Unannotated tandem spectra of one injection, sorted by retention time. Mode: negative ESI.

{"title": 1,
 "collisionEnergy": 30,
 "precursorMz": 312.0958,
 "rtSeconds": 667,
 "mz_values": [67.9365, 87.9962, 96.9587, 134.0461, 281.9533],
 "intensity_values": [27, 30, 110, 999, 38]}

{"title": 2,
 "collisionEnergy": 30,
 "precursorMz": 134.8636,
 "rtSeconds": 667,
 "mz_values": [92.0240, 99.9242, 107.0348, 134.8660],
 "intensity_values": [999, 203, 93, 272]}

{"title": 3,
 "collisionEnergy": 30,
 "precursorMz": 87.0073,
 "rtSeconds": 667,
 "mz_values": [59.0121, 59.0716, 59.9837, 73.9905, 87.0073],
 "intensity_values": [91, 19, 35, 22, 999]}

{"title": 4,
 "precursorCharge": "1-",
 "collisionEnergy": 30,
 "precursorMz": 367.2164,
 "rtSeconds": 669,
 "mz_values": [50.9851, 61.9865, 94.9792, 137.8586, 240.9185, 367.2171],
 "intensity_values": [9, 45, 27, 11, 11, 999]}

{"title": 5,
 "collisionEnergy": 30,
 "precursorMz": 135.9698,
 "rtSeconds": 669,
 "mz_values": [65.0130, 65.9969, 80.9634, 92.0240, 92.0489, 93.0331, 93.0444, 99.9245, 100.9246, 105.9595, 108.0440, 109.0031, 109.0282, 109.9403, 135.9698],
 "intensity_values": [22, 26, 79, 528, 95, 608, 226, 144, 21, 26, 67, 260, 20, 15, 999]}

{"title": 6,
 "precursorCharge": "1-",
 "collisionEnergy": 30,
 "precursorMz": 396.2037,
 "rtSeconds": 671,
 "mz_values": [61.9869, 94.9793, 155.9610, 223.0999, 356.7455],
 "intensity_values": [999, 86, 22, 32, 21]}

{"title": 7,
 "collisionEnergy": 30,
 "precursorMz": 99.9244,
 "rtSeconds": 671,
 "mz_values": [57.0331, 59.0123, 71.0124, 73.0280, 99.9244],
 "intensity_values": [89, 39, 51, 58, 999]}

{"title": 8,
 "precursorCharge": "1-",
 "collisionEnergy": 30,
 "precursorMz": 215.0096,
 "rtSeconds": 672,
 "mz_values": [59.0120, 83.9521, 130.9684, 153.1266, 173.1173, 177.9024, 215.0097],
 "intensity_values": [39, 6, 7, 6, 8, 28, 999]}

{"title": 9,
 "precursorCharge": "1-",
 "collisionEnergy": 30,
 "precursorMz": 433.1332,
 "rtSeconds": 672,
 "mz_values": [61.9869, 83.9287, 96.0168, 99.9245, 115.9194, 116.9274, 171.8452, 172.1104, 208.9913, 224.9869, 225.9942, 227.0030, 242.9979, 282.9613, 364.2202, 411.0936],
 "intensity_values": [37, 26, 25, 999, 932, 639, 32, 30, 53, 43, 165, 36, 117, 34, 37, 53]}

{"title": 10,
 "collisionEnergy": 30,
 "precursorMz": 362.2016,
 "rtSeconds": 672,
 "mz_values": [61.9865, 79.9558, 124.0058, 147.9096, 158.9774, 326.8477, 362.2021],
 "intensity_values": [13, 13, 27, 12, 22, 11, 999]}

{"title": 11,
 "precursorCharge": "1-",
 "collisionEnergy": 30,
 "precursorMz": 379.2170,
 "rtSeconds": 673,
 "mz_values": [61.9866, 79.9559, 82.9717, 94.9795, 268.7433, 379.2175],
 "intensity_values": [17, 10, 10, 93, 10, 999]}

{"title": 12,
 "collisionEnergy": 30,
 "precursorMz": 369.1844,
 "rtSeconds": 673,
 "mz_values": [61.9867, 62.9622, 77.9274, 94.9793, 96.9584, 96.9749, 101.9701, 127.0756, 155.0701, 177.1272, 206.1305, 219.7841, 315.1960, 333.2089],
 "intensity_values": [136, 421, 127, 999, 160, 232, 96, 767, 420, 128, 210, 124, 170, 176]}

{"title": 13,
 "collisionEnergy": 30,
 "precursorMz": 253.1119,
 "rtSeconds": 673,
 "mz_values": [79.9557, 96.9587, 101.0224, 122.9743, 253.1119],
 "intensity_values": [7, 148, 6, 6, 999]}

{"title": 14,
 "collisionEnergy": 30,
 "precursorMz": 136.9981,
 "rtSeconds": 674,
 "mz_values": [65.9968, 93.0332, 93.0443, 94.0285, 94.0361, 99.9245, 109.0030],
 "intensity_values": [61, 999, 340, 88, 46, 78, 476]}

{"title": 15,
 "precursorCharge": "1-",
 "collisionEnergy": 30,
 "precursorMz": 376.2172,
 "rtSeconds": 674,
 "mz_values": [60.0241, 61.9866, 80.0393, 96.9129, 154.9216, 376.2174],
 "intensity_values": [12, 12, 12, 16, 13, 999]}

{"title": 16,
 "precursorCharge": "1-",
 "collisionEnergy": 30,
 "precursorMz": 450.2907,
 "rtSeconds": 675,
 "mz_values": [50.0335, 89.0155, 124.0064, 340.0810, 342.7852, 450.2929],
 "intensity_values": [47, 6, 9, 7, 7, 999]}

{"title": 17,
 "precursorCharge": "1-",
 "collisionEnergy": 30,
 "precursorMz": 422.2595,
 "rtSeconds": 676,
 "mz_values": [61.9869, 422.2598],
 "intensity_values": [62, 999]}

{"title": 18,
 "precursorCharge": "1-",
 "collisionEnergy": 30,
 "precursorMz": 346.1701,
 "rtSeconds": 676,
 "mz_values": [124.0062, 346.1710],
 "intensity_values": [999, 185]}

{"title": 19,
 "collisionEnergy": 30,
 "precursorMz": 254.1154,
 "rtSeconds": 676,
 "mz_values": [79.9555, 94.9791, 96.9587, 122.9740, 209.0664, 254.1151],
 "intensity_values": [27, 28, 775, 23, 33, 999]}

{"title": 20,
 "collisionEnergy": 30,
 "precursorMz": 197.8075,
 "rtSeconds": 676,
 "mz_values": [72.0075, 74.0230, 86.0400, 125.0147, 126.9043, 134.8520, 137.0150, 151.0606, 160.8414, 162.0557, 162.8383, 172.8508, 178.8924, 181.0056, 182.0211, 197.8078],
 "intensity_values": [195, 22, 20, 49, 28, 25, 33, 186, 336, 41, 860, 28, 47, 433, 30, 999]}

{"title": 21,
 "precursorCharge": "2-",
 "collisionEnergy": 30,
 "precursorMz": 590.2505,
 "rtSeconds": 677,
 "mz_values": [85.0278, 89.9126, 95.0127, 99.0076, 113.0230, 116.9268, 126.0161, 131.0448, 131.0547, 152.6424, 223.1008, 305.2486, 471.3006, 496.4342, 532.2089, 532.7134, 581.2467, 739.2889, 845.3573, 846.3398, 943.4321, 943.8384, 961.4426, 993.3924, 1165.6061],
 "intensity_values": [373, 98, 92, 261, 999, 95, 88, 109, 93, 84, 185, 132, 89, 94, 438, 177, 149, 165, 354, 98, 189, 99, 329, 109, 103]}

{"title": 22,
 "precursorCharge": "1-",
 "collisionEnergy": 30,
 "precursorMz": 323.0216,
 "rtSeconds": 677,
 "mz_values": [89.0077, 92.1021, 108.0769, 115.0585, 115.9193, 116.9277, 132.8229, 154.9472, 180.8898, 254.1160, 285.1699],
 "intensity_values": [485, 577, 584, 572, 650, 999, 543, 689, 959, 681, 645]}

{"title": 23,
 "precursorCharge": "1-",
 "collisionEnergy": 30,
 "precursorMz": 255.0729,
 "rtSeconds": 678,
 "mz_values": [87.8709, 94.9790, 96.9583, 98.9543, 124.1612, 209.0663, 219.8449],
 "intensity_values": [189, 228, 966, 999, 206, 239, 983]}

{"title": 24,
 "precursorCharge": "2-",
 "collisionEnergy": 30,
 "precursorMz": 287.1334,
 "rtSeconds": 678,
 "mz_values": [92.6726, 96.9587, 154.9465, 155.9462, 172.9575, 198.9366, 232.9247, 241.0838, 257.1551, 269.0348, 269.1565, 271.0572, 283.2625, 287.1341, 407.6350, 477.3076],
 "intensity_values": [72, 160, 999, 64, 165, 21, 27, 114, 24, 28, 24, 29, 21, 915, 24, 40]}

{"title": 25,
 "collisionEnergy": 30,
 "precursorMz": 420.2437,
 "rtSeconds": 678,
 "mz_values": [61.9865, 79.9555, 119.8719, 124.0064, 420.2440],
 "intensity_values": [11, 7, 5, 46, 999]}

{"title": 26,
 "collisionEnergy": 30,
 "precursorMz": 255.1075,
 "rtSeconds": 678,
 "mz_values": [71.0288, 94.9795, 96.9589, 98.9543, 98.9627, 104.9846, 145.0454, 208.9737, 209.0667, 219.8453, 255.1077],
 "intensity_values": [11, 105, 236, 147, 22, 14, 15, 16, 129, 301, 999]}

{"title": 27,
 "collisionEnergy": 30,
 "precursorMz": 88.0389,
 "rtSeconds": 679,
 "mz_values": [59.0124, 60.9914, 71.0125, 88.0390],
 "intensity_values": [85, 8, 54, 999]}

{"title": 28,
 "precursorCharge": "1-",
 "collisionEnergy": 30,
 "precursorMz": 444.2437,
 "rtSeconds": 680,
 "mz_values": [79.9557, 82.9527, 213.9861, 444.2437],
 "intensity_values": [25, 14, 12, 999]}

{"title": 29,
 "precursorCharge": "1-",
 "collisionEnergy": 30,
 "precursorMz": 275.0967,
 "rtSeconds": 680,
 "mz_values": [89.0231, 96.9588, 116.9271, 117.9267, 135.1337, 181.7810, 231.7504, 275.0969],
 "intensity_values": [248, 472, 138, 24, 20, 16, 16, 999]}

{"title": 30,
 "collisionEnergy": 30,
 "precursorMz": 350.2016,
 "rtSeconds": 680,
 "mz_values": [61.9869, 75.9545, 88.0385, 116.9269, 124.0063, 134.9567, 191.0682, 255.2276, 350.2015],
 "intensity_values": [445, 10, 14, 39, 9, 10, 21, 11, 999]}

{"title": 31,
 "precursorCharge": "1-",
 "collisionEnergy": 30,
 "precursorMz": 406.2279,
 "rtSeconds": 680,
 "mz_values": [61.9867, 68.0026, 108.9876, 113.0257, 124.0059, 124.0489, 168.0047, 347.2652, 406.2278],
 "intensity_values": [19, 14, 14, 17, 65, 14, 15, 18, 999]}

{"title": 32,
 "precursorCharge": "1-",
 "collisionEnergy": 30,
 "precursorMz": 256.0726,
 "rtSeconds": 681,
 "mz_values": [94.9785, 96.9584, 98.9539, 98.9607, 105.9025, 116.9269, 138.1280, 209.0657, 219.8453, 220.8455, 237.8697],
 "intensity_values": [43, 71, 510, 68, 43, 97, 41, 55, 999, 60, 57]}

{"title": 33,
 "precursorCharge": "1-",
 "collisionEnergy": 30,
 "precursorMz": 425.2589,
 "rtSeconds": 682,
 "mz_values": [50.9789, 61.9870, 62.9030, 69.8873, 94.9795, 115.9654, 154.0169, 160.0970, 182.0106, 185.0692, 209.0096, 367.2163, 367.2530, 368.2205, 369.3470, 425.2587],
 "intensity_values": [11, 45, 12, 14, 74, 17, 24, 13, 16, 13, 16, 240, 16, 20, 17, 999]}

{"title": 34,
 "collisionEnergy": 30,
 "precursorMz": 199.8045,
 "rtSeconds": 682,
 "mz_values": [72.0073, 99.9243, 116.9268, 155.1064, 156.1019, 162.8383, 164.8355, 169.1151, 181.1241, 183.0026, 199.8046],
 "intensity_values": [51, 35, 30, 40, 147, 764, 577, 27, 26, 130, 999]}

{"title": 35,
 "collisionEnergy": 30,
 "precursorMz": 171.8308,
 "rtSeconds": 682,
 "mz_values": [70.0367, 74.0230, 99.9244, 103.0388, 110.0956, 111.0799, 115.9195, 127.0362, 127.0752, 127.1117, 128.0706, 128.1069, 130.0863, 134.8643, 136.8617, 144.0445, 154.9463, 171.8307],
 "intensity_values": [25, 165, 227, 40, 46, 40, 468, 31, 145, 46, 62, 64, 313, 999, 944, 136, 293, 686]}

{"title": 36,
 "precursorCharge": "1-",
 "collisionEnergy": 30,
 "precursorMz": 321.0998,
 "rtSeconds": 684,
 "mz_values": [96.9586, 253.1121, 254.1154],
 "intensity_values": [58, 999, 73]}

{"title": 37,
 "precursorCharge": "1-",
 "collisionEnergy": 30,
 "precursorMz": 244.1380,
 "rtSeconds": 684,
 "mz_values": [110.0231, 111.0264, 200.0556],
 "intensity_values": [999, 210, 298]}

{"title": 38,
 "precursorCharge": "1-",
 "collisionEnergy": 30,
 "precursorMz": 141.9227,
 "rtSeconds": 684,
 "mz_values": [99.9244, 100.9245, 109.9327, 141.9227],
 "intensity_values": [999, 64, 78, 118]}

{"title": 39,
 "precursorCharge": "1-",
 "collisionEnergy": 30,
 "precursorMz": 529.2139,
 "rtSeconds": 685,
 "mz_values": [253.1121, 254.1159],
 "intensity_values": [999, 83]}

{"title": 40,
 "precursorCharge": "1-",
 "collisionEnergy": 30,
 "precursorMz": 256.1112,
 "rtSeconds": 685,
 "mz_values": [96.9588, 98.9538, 98.9620, 124.9692, 219.8455, 256.1115],
 "intensity_values": [131, 825, 166, 18, 282, 999]}

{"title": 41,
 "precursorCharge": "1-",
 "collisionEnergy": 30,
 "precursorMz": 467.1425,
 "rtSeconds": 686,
 "mz_values": [61.9866, 80.9637, 100.9318, 115.9194, 116.9273, 117.9270, 122.9745, 142.9431, 143.9434, 206.9058, 349.1490, 365.2011, 367.1596],
 "intensity_values": [26, 86, 27, 312, 443, 28, 67, 999, 48, 262, 33, 68, 65]}

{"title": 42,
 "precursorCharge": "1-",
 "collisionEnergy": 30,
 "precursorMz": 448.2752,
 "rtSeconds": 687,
 "mz_values": [61.9866, 96.9585, 124.0059, 269.0352, 270.0351, 271.0327, 367.2169, 368.2212, 385.1767, 408.7429, 416.9101, 448.2756],
 "intensity_values": [6, 6, 8, 43, 26, 12, 45, 11, 6, 5, 6, 999]}

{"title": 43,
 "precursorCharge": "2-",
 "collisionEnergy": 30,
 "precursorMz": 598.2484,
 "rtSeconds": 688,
 "mz_values": [85.0280, 95.0125, 99.0074, 101.0230, 113.0231, 203.1438, 247.1341, 479.2135, 479.7148, 501.2086, 501.7101, 589.2430, 589.7446, 590.2457, 593.2274, 598.2477, 739.3414, 755.2831, 797.3826, 798.3839, 815.3934, 931.3510, 959.4355, 960.4355, 977.4437, 978.4481, 1003.4281, 1021.4344],
 "intensity_values": [277, 96, 83, 149, 630, 249, 265, 189, 98, 211, 116, 999, 655, 123, 67, 73, 71, 144, 212, 96, 72, 222, 206, 113, 245, 138, 73, 80]}

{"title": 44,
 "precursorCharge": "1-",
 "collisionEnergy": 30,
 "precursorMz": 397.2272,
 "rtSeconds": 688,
 "mz_values": [80.9634, 94.9794, 379.2169, 397.2278],
 "intensity_values": [6, 52, 11, 999]}

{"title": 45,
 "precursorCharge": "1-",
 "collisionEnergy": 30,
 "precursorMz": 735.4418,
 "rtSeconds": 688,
 "mz_values": [367.2171, 368.2203],
 "intensity_values": [999, 86]}

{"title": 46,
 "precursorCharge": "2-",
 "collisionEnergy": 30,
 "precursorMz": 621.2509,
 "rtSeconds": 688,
 "mz_values": [92.6708, 101.2232, 113.0227, 121.8328, 203.1437, 235.1012, 247.1333, 304.7798, 334.3676, 367.2169, 368.0291, 479.2130, 501.2103, 589.2438, 589.7435, 590.2442, 598.2460, 682.6440, 755.2870, 797.3818, 959.4355, 1003.4112, 1181.5055, 1182.5028, 1197.5001, 1198.5055],
 "intensity_values": [77, 50, 375, 55, 116, 96, 108, 64, 64, 999, 67, 137, 101, 979, 667, 106, 113, 84, 76, 87, 221, 74, 77, 99, 664, 340]}

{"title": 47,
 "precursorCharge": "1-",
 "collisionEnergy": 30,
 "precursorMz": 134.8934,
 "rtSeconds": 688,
 "mz_values": [92.0241, 99.9245, 107.0349, 134.8936],
 "intensity_values": [87, 16, 8, 999]}

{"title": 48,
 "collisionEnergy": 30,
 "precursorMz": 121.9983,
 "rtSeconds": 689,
 "mz_values": [65.9969, 66.0332, 67.0287, 94.0285, 94.9791, 95.0125, 95.0318, 121.9987],
 "intensity_values": [101, 36, 21, 999, 34, 204, 26, 36]}

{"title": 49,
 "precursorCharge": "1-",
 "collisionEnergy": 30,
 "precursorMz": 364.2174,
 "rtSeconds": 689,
 "mz_values": [79.9557, 106.9792, 124.0060, 364.2178],
 "intensity_values": [6, 7, 6, 999]}

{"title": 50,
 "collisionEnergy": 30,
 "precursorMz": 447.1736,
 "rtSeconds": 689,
 "mz_values": [96.9587, 269.0347, 367.2169, 368.2202],
 "intensity_values": [111, 94, 999, 109]}

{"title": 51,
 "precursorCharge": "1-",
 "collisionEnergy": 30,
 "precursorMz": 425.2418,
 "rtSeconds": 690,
 "mz_values": [136.9897, 154.0167, 287.2236, 425.2437],
 "intensity_values": [33, 58, 25, 999]}

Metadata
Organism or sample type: Mus musculus
Instrument: Thermo Q Exactive Orbitrap
Preparation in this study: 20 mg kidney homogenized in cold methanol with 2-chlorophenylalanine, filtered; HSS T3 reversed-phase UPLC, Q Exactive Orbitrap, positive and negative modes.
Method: negative mode
Treatment: sham surgery
Strain: C57BL/6
Material: kidney
Time: day 21 after surgery
Data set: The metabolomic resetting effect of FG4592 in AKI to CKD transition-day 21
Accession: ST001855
